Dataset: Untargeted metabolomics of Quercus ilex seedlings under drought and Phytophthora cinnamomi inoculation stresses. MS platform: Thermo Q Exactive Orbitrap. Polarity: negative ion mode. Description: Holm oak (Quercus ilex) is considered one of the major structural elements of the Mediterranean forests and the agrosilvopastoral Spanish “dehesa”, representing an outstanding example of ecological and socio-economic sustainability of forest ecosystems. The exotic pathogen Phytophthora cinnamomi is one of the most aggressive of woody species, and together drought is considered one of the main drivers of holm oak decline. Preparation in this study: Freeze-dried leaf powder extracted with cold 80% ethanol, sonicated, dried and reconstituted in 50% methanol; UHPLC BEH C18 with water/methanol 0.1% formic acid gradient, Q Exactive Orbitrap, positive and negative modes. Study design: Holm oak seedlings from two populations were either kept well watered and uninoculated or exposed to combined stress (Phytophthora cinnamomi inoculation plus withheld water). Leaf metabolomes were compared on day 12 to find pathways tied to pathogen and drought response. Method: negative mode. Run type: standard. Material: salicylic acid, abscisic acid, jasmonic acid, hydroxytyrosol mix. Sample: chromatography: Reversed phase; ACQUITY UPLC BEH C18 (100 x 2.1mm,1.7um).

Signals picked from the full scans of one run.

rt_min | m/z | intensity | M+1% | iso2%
2.71 | 118.9925 | 1.4e5 | - | -
2.71 | 305.8845 | 8.5e4 | - | -
2.71 | 187.8885 | 7.7e4 | - | -
2.73 | 113.0116 | 1.5e5 | - | -
2.73 | 103.0037 | 9.2e4 | - | -
2.74 | 102.9566 | 6.6e5 | - | -
2.74 | 335.8905 | 1.8e5 | - | -
2.75 | 225.8969 | 6.7e5 | - | -
2.75 | 197.8076 | 3.7e5 | - | -
2.75 | 273.8268 | 1.6e5 | - | -
2.75 | 275.8236 | 1.4e5 | - | -
2.75 | 136.8942 | 1.3e5 | - | -
2.75 | 309.9004 | 1.1e5 | - | -
2.75 | 207.8365 | 9.0e4 | - | -
2.75 | 214.8918 | 8.5e4 | - | -
2.75 | 275.0381 | 8.2e4 | - | -
2.78 | 238.1081 | 7.7e4 | - | -
2.82 | 102.9566 | 7.5e5 | - | -
2.82 | 240.9107 | 1.2e5 | - | -
2.82 | 426.8063 | 1.1e5 | - | -
2.82 | 128.0352 | 9.9e4 | - | -
2.83 | 112.9462 | 3.1e5 | - | -
2.83 | 94.0046 | 9.5e4 | - | -
2.85 | 113.0118 | 1.6e5 | - | -
2.85 | 113.0064 | 7.5e4 | - | -
2.86 | 135.9016 | 1.5e5 | - | -
2.86 | 102.9334 | 1.4e5 | - | -
2.86 | 191.0559 | 1.1e5 | - | -
2.87 | 113.0242 | 4.1e5 | - | -
2.87 | 112.8486 | 1.1e5 | - | -
2.87 | 182.8962 | 1.0e5 | - | -
2.87 | 97.4228 | 9.0e4 | - | -
2.89 | 96.9664 | 3.9e5 | - | -
2.89 | 91.4599 | 9.8e4 | - | -
2.89 | 343.9053 | 8.6e4 | - | -
2.89 | 113.0031 | 8.4e4 | - | -
2.90 | 112.9953 | 3.2e5 | - | -
2.90 | 112.9471 | 2.4e5 | - | -
2.90 | 112.9611 | 1.1e5 | - | -
2.92 | 113.5563 | 4.9e5 | - | -
